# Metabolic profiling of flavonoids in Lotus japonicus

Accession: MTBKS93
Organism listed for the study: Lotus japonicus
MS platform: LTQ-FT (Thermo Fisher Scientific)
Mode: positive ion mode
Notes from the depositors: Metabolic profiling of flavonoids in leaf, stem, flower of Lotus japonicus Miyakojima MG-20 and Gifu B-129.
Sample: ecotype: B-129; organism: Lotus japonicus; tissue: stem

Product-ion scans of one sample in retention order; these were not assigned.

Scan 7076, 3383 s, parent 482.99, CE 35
440.22   1.000 | 441.06   0.147 | 442.00   0.612 | 443.01   0.026 | 457.59   0.075 | 459.48   0.042

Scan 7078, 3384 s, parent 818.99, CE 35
242.17   0.069 | 343.99   0.073 | 346.09   0.152 | 347.97   0.139 | 437.94   0.213 | 439.15   0.088 | 439.97   1.000 | 441.16   0.281 | 441.99   0.786 | 443.02   0.145 | 443.96   0.135 | 457.57   0.060 | 534.02   0.152 | 535.98   0.131

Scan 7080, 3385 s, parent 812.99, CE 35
438.01   0.549 | 439.08   0.115 | 440.01   0.109 | 666.51   0.109 | 680.26   0.421 | 681.03   0.234 | 723.06   0.156 | 736.76   1.000 | 737.39   0.602 | 738.03   0.162 | 788.33   0.149 | 789.00   0.148 | 802.33   0.474 | 803.02   0.152

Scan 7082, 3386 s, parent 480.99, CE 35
438.02   0.103 | 439.07   0.144 | 440.00   1.000 | 441.01   0.166 | 457.54   0.110

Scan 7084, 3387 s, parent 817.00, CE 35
242.04   0.053 | 343.99   0.096 | 346.07   0.152 | 348.01   0.068 | 437.97   0.415 | 438.96   0.112 | 440.03   1.000 | 441.02   0.214 | 441.97   0.480 | 457.60   0.057 | 531.94   0.067 | 534.03   0.112 | 535.91   0.083 | 619.13   0.074

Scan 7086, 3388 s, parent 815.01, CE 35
242.04   0.101 | 344.00   0.172 | 346.12   0.139 | 437.94   1.000 | 439.04   0.201 | 439.95   0.925 | 441.05   0.099 | 442.04   0.123 | 455.60   0.054 | 457.53   0.066 | 531.96   0.126 | 533.96   0.118 | 617.09   0.051 | 619.04   0.054

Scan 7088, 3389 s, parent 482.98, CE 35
439.96   0.626 | 440.97   0.333 | 441.91   1.000 | 442.94   0.138 | 457.62   0.039 | 458.70   0.039 | 459.65   0.074

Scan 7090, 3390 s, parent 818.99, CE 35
343.98   0.067 | 345.99   0.163 | 347.99   0.132 | 437.93   0.196 | 439.24   0.084 | 439.93   1.000 | 440.96   0.184 | 441.95   0.848 | 442.95   0.140 | 444.00   0.118 | 457.45   0.064 | 533.82   0.159 | 535.90   0.125 | 618.99   0.069

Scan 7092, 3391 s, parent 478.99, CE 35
437.98   1.000 | 438.97   0.152 | 455.61   0.093

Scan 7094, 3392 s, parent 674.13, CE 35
233.18   0.406 | 234.19   0.060 | 295.18   0.082 | 296.49   0.041 | 297.13   1.000 | 298.07   0.179 | 299.06   0.256 | 300.06   0.030 | 314.73   0.045 | 438.01   0.171 | 439.17   0.053 | 440.01   0.273 | 441.06   0.034 | 457.39   0.033

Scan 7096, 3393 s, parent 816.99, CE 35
242.02   0.049 | 344.08   0.088 | 346.02   0.227 | 348.03   0.124 | 437.91   0.252 | 439.89   1.000 | 440.97   0.164 | 442.01   0.484 | 442.94   0.058 | 457.54   0.094 | 532.03   0.049 | 533.78   0.183 | 535.96   0.078 | 619.07   0.044

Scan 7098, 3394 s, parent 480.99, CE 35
437.97   0.041 | 438.95   0.134 | 439.95   1.000 | 441.03   0.187 | 456.81   0.034 | 457.61   0.079
